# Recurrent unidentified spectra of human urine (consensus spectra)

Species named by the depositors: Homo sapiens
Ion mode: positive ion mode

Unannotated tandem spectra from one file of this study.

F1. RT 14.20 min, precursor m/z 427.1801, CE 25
205.054/2%
251.091/2%
251.126/7%
251.162/4%
265.075/2%
269.033/2%
293.069/2%
340.148/100%
381.174/2%
399.096/3%
410.154/3%
427.180/87%

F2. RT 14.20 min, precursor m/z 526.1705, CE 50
143.986/10%
173.997/13%
177.054/8%
177.992/31%
178.999/12%
192.007/23%
193.015/16%
204.007/27%
205.015/33%
218.023/28%
219.031/52%
222.018/38%
235.997/9%
248.034/56%
249.042/48%
262.013/44%
263.057/100%
275.057/10%
293.068/32%
337.094/19%
350.065/10%
381.120/10%

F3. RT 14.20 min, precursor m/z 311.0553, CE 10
178.227/3%
251.023/36%
269.033/100%
269.994/16%
283.172/9%
287.044/19%
288.004/76%
293.113/3%
306.015/14%
311.056/91%

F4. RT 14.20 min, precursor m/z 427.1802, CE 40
205.054/4%
267.095/7%
268.103/4%
281.111/2%
295.090/7%
340.148/100%
381.175/3%
382.158/4%
410.154/2%

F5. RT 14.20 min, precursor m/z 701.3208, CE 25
525.289/100%
701.322/4%

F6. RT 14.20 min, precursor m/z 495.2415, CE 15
495.241/100%

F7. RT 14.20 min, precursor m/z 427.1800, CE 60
56.965/4%
144.981/3%
162.991/2%
205.054/9%
223.064/3%
235.123/5%
252.071/7%
253.080/4%
262.110/3%
266.087/7%
267.095/100%
268.103/68%
280.067/3%
281.111/7%
295.090/46%
340.148/28%

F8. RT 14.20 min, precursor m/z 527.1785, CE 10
178.227/1%
527.179/100%

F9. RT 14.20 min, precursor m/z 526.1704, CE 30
219.031/14%
222.018/15%
248.033/45%
262.013/29%
263.057/41%
289.036/12%
292.060/21%
306.039/44%
307.083/13%
320.055/13%
333.062/12%
336.086/33%
350.065/100%
351.070/12%
351.109/15%
364.081/13%
381.120/13%
394.091/13%
395.099/24%
408.107/45%
438.118/48%
483.152/14%

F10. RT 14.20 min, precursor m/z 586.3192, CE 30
114.066/100%

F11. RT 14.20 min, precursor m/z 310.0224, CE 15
225.006/24%
225.019/3%
243.016/16%
268.995/52%
269.033/10%
269.070/4%
286.932/4%
287.006/100%
287.043/5%
287.080/3%
288.004/4%
305.016/28%
310.021/4%

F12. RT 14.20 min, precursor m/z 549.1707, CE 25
76.075/1%
89.059/1%
103.038/2%
549.171/100%

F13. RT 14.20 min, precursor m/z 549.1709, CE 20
76.075/1%
89.059/1%
103.038/2%
549.171/100%

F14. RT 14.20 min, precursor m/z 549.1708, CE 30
87.043/1%
89.059/2%
103.038/2%
133.085/1%
549.171/100%

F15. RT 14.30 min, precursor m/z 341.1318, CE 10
114.066/1%
165.090/1%
165.102/1%
277.141/1%
279.030/1%
281.070/1%
296.074/17%
297.077/2%
299.080/1%
301.107/1%
319.016/2%
323.091/1%
341.132/100%

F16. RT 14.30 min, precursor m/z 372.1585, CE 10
195.099/1%
197.117/2%
372.159/100%

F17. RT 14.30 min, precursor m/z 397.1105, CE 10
199.020/3%
220.095/1%
221.077/44%
221.116/1%
222.081/2%
271.153/5%
307.061/1%
337.058/1%
355.060/2%
356.044/5%
357.029/2%
357.050/1%
375.039/2%
375.075/1%
397.111/100%

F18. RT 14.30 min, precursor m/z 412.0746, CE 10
51.928/1%
55.060/1%
58.072/1%
68.941/1%
94.906/1%
197.157/1%
207.102/3%
208.105/6%
219.080/2%
221.894/1%
247.075/9%
294.906/1%
320.122/1%
332.126/3%
353.994/1%
377.097/1%
388.362/1%
394.121/2%
412.075/100%

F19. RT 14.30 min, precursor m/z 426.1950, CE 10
86.002/1%
86.907/1%
219.221/1%
249.113/1%
250.116/2%
269.154/2%
287.165/6%
300.967/1%
321.151/1%
330.934/1%
346.037/2%
373.743/2%
376.004/1%
384.059/1%
402.882/1%
408.185/2%
411.462/1%
414.111/1%
426.195/100%

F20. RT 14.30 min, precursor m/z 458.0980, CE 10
51.054/2%
89.018/2%
99.923/2%
105.963/2%
151.806/2%
189.040/2%
233.839/2%
252.989/2%
291.304/2%
337.054/4%
337.078/100%
449.421/2%
458.098/65%

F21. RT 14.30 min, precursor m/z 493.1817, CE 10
59.909/5%
72.067/5%
114.954/5%
178.931/5%
228.016/4%
317.150/100%
366.928/5%
395.090/4%

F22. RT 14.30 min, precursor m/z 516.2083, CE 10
73.092/1%
87.032/3%
111.976/2%
114.140/3%
209.097/3%
260.805/3%
308.014/2%
374.003/3%
399.948/2%
420.960/3%
433.003/3%
457.371/2%
465.115/2%
516.208/100%

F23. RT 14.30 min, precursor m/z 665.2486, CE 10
69.968/6%
113.909/3%
128.869/5%
150.975/4%
157.180/3%
178.227/22%
209.128/6%
312.190/5%
336.108/29%
342.148/9%
448.113/6%
466.667/6%
474.397/5%
475.125/4%
499.438/5%
544.228/100%
564.086/6%
604.744/6%
615.089/6%
665.248/68%

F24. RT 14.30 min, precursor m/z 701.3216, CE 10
60.988/3%
62.062/3%
78.005/3%
94.017/3%
139.048/3%
171.103/3%
178.229/3%
196.238/3%
197.121/3%
235.729/3%
319.363/3%
319.873/3%
356.910/3%
395.935/3%
465.050/3%
513.234/3%
525.289/9%
547.249/3%
580.949/3%
626.034/3%
688.306/3%
701.321/100%

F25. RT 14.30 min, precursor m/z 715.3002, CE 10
84.937/5%
113.118/5%
151.943/3%
193.855/4%
230.047/5%
248.759/5%
258.912/5%
287.865/3%
291.220/5%
316.854/5%
356.116/5%
361.655/5%
425.036/5%
539.264/13%
543.049/5%
571.866/5%
596.434/5%
621.647/5%
715.299/100%

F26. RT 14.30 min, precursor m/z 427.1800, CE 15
61.064/6%
95.111/3%
117.978/4%
129.055/13%
130.044/3%
132.053/5%
146.953/6%
158.178/4%
208.961/4%
215.180/6%
235.878/3%
251.092/30%
251.126/25%
269.211/15%
277.159/6%
284.900/7%
340.148/7%
376.767/6%
398.295/5%
399.098/15%
409.687/6%
427.181/100%

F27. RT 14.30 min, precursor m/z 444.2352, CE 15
77.895/3%
119.108/3%
178.229/9%
201.795/3%
245.117/3%
249.962/3%
259.898/3%
268.124/3%
268.155/3%
268.203/100%
284.825/3%
336.668/3%
339.075/4%
371.042/3%
378.935/3%
396.116/2%
399.097/4%
402.181/3%
403.093/10%
444.235/36%

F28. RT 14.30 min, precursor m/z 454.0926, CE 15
91.982/2%
99.055/16%
198.023/10%
201.218/3%
218.229/3%
243.812/3%
260.224/4%
274.266/5%
277.156/6%
278.157/11%
296.070/100%
326.771/3%
356.044/8%
365.869/4%
366.836/3%
413.080/16%
430.084/3%
431.088/11%
454.092/35%

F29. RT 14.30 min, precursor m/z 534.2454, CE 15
59.999/2%
67.055/2%
89.045/1%
89.870/3%
105.970/3%
143.132/2%
216.908/2%
276.282/3%
312.987/2%
347.068/3%
355.916/2%
367.451/3%
420.251/2%
469.291/3%
530.240/3%
534.245/100%

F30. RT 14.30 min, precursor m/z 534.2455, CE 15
55.042/1%
57.049/1%
113.928/1%
171.902/1%
178.226/4%
186.874/1%
188.012/1%
205.946/1%
309.745/1%
312.218/1%
335.829/1%
358.128/1%
359.014/1%
406.123/1%
498.496/1%
502.297/1%
523.184/1%
524.265/1%
534.245/100%

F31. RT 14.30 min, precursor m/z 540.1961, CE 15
55.929/3%
66.036/3%
128.046/3%
178.226/11%
206.221/3%
213.124/3%
213.244/3%
262.855/3%
308.091/3%
333.146/3%
346.152/7%
346.211/3%
364.124/4%
364.164/100%
397.708/3%
412.798/2%
443.199/3%
475.978/3%
524.925/3%
540.195/17%

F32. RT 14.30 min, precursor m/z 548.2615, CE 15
50.059/2%
57.078/2%
70.059/1%
86.005/3%
187.947/2%
223.210/3%
243.308/2%
288.340/2%
371.153/2%
383.693/3%
402.906/2%
460.554/2%
461.226/3%
522.053/2%
548.261/100%

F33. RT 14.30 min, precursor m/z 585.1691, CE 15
63.028/3%
69.993/3%
104.992/3%
178.225/5%
209.128/5%
258.983/3%
330.148/15%
384.192/100%
454.197/4%
469.139/3%
505.214/4%

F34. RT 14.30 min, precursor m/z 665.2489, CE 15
55.948/3%
160.076/8%
178.227/10%
186.130/3%
207.790/3%
229.087/3%
326.200/2%
336.107/35%
342.148/12%
452.123/3%
510.051/3%
540.268/3%
544.180/3%
544.229/100%
614.848/3%
665.250/9%

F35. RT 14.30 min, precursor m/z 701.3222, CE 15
56.894/2%
170.197/3%
209.222/3%
392.925/3%
414.759/3%
499.031/3%
525.289/71%
545.397/3%
593.660/3%
663.407/3%
701.321/100%

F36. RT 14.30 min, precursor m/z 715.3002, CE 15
71.961/4%
171.016/4%
178.227/12%
206.881/4%
238.904/4%
422.300/4%
515.220/5%
539.267/86%
681.655/5%
683.027/4%
701.297/4%
715.300/100%

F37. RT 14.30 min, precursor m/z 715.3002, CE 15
61.891/5%
65.893/3%
75.907/5%
111.959/4%
140.984/5%
147.850/4%
154.141/5%
165.969/3%
183.116/5%
187.105/4%
230.960/5%
351.353/4%
391.210/5%
448.195/4%
489.776/3%
525.492/3%
539.267/92%
547.716/5%
609.334/5%
610.994/5%
684.774/5%
715.299/100%

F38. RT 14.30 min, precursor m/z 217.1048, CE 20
217.105/100%

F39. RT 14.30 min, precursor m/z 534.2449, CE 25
68.957/2%
75.968/2%
105.956/2%
120.003/3%
149.871/3%
152.120/2%
156.077/15%
165.826/3%
343.153/3%
421.075/2%
488.238/8%
516.529/3%
524.410/2%
534.245/100%

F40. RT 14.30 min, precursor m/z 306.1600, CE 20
85.029/1%
86.032/1%
178.228/1%
247.144/1%
306.161/100%

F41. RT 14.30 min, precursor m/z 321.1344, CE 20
95.086/1%
98.984/1%
114.066/38%
138.127/2%
166.061/2%
178.214/2%
189.043/2%
207.054/1%
208.097/2%
233.070/7%
251.080/2%
254.087/2%
256.843/2%
256.908/2%
257.843/2%
259.085/2%
277.096/13%
295.114/3%
298.073/2%
303.143/4%
316.083/2%
321.132/100%

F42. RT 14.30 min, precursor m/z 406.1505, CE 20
105.034/47%
114.066/5%
118.066/3%
130.074/3%
141.939/3%
153.038/3%
155.841/2%
167.070/2%
181.934/3%
184.076/100%
190.005/3%
210.087/3%
212.107/22%
229.082/3%
230.081/21%
230.117/38%
244.051/2%
285.124/5%
298.073/3%
365.100/3%
383.068/4%
388.185/3%

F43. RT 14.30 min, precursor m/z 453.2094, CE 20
50.026/2%
100.942/1%
121.098/1%
150.096/1%
163.993/2%
197.035/1%
198.899/2%
215.826/2%
234.185/2%
253.260/1%
277.074/2%
277.106/5%
277.142/7%
285.813/1%
453.210/100%

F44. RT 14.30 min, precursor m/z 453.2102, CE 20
70.086/2%
178.227/4%
242.731/1%
275.343/2%
277.107/4%
277.141/6%
303.328/2%
304.972/2%
412.306/2%
420.507/2%
429.472/2%
453.210/100%

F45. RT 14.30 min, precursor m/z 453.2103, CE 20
111.921/2%
122.027/5%
153.104/2%
231.877/2%
251.898/2%
277.106/4%
277.142/7%
277.177/3%
287.060/2%
339.810/2%
351.880/2%
382.111/2%
386.758/2%
393.054/2%
435.239/3%
453.211/100%

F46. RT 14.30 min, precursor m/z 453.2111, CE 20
52.972/1%
99.854/2%
109.902/2%
147.890/3%
172.101/2%
178.228/7%
187.161/2%
260.863/2%
277.106/4%
277.141/6%
293.773/1%
343.027/2%
374.051/1%
435.131/2%
448.898/2%
453.210/100%

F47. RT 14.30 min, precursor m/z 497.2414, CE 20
113.980/3%
204.791/4%
213.899/4%
459.984/4%
497.236/100%

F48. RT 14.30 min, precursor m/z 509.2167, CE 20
62.078/4%
148.174/4%
166.891/2%
178.212/5%
185.185/5%
193.795/4%
219.851/3%
244.922/4%
268.070/4%
341.401/5%
353.768/4%
383.234/5%
427.016/4%
444.367/5%
474.530/2%
505.108/4%
509.221/100%

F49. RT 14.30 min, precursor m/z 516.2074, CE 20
104.942/2%
173.096/2%
195.008/2%
214.107/2%
226.107/9%
319.387/2%
340.095/6%
340.151/3%
340.176/85%
364.177/3%
382.188/3%
414.212/2%
431.304/2%
480.186/2%
482.388/2%
482.451/2%
498.198/3%
509.739/2%
516.208/100%

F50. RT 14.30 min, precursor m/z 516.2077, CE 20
110.043/3%
114.042/3%
177.947/3%
191.212/3%
194.812/3%
226.107/9%
339.075/3%
340.118/4%
340.152/4%
340.176/100%
430.822/3%
516.208/98%

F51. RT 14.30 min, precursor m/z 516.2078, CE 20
68.093/3%
125.859/3%
173.901/4%
178.227/13%
181.052/3%
226.107/7%
239.096/2%
310.863/4%
340.152/4%
340.176/92%
368.371/4%
394.217/3%
402.813/4%
414.239/4%
442.310/4%
448.525/4%
487.504/3%
516.208/100%

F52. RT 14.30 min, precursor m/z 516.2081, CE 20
92.004/4%
93.929/3%
109.843/5%
112.892/5%
190.847/6%
199.863/5%
202.225/5%
209.778/5%
224.175/5%
226.108/5%
243.082/4%
245.279/5%
245.309/5%
306.137/6%
340.176/81%
376.370/5%
467.894/5%
499.759/5%
516.207/100%

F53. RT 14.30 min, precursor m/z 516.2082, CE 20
51.929/5%
117.157/5%
155.956/5%
215.810/5%
224.784/5%
226.108/6%
232.274/5%
274.058/5%
280.789/5%
289.089/5%
304.199/5%
305.921/5%
309.126/5%
340.152/5%
340.175/91%
490.136/5%
498.010/4%
498.200/7%
507.160/6%
516.208/100%

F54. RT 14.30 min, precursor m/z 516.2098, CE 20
60.092/3%
94.924/3%
182.119/5%
182.921/6%
193.068/5%
226.109/7%
266.032/5%
332.856/4%
340.176/83%
358.117/7%
368.159/6%
428.238/6%
433.046/6%
445.919/4%
516.208/100%

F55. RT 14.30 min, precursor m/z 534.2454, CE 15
534.245/100%

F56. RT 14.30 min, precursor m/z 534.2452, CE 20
54.904/2%
86.075/3%
105.901/1%
114.066/3%
118.147/3%
119.930/3%
135.836/2%
156.077/3%
216.078/3%
233.081/1%
241.255/3%
242.769/3%
366.799/2%
377.046/2%
439.475/2%
454.443/3%
472.549/2%
521.374/2%
534.245/100%

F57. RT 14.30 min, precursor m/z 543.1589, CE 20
76.927/1%
109.932/1%
147.814/1%
149.928/1%
178.226/2%
187.037/1%
307.878/1%
309.049/2%
492.002/1%
522.691/1%
526.073/1%
534.075/1%
543.159/100%

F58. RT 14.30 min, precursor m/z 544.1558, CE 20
71.042/1%
160.800/1%
192.835/1%
198.037/1%
241.763/1%
266.019/1%
279.830/1%
283.037/1%
290.210/1%
293.837/1%
310.046/1%
342.907/1%
381.702/1%
388.402/1%
388.993/1%
391.405/1%
424.250/1%
442.125/1%
486.114/1%
486.151/2%
530.494/1%
544.157/100%

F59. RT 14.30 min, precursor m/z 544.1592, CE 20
89.922/1%
96.053/1%
154.860/1%
176.194/1%
181.070/1%
188.079/1%
271.100/1%
271.118/1%
274.028/1%
296.860/1%
482.332/1%
508.883/1%
537.944/1%
544.158/100%

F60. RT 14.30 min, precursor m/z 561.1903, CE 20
74.032/3%
77.978/3%
122.113/2%
158.847/4%
178.227/10%
199.021/4%
237.994/2%
240.795/3%
282.078/4%
303.131/4%
304.154/4%
330.848/4%
385.162/100%
423.395/4%
555.580/4%
561.193/24%

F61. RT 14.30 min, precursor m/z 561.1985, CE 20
150.977/2%
174.200/2%
186.834/2%
187.982/2%
278.721/2%
279.280/2%
311.969/2%
361.777/3%
385.163/100%
425.483/2%
561.195/24%

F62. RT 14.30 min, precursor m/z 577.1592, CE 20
128.917/4%
212.955/2%
246.061/3%
326.333/4%
350.282/4%
355.070/10%
359.900/4%
372.140/4%
377.464/2%
401.127/23%
409.706/4%
419.138/100%
437.148/4%
447.132/10%
461.148/9%
474.172/4%
487.128/6%
489.145/9%
517.140/6%

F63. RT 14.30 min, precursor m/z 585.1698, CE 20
209.129/10%
213.253/2%
330.148/10%
384.193/100%
415.734/2%
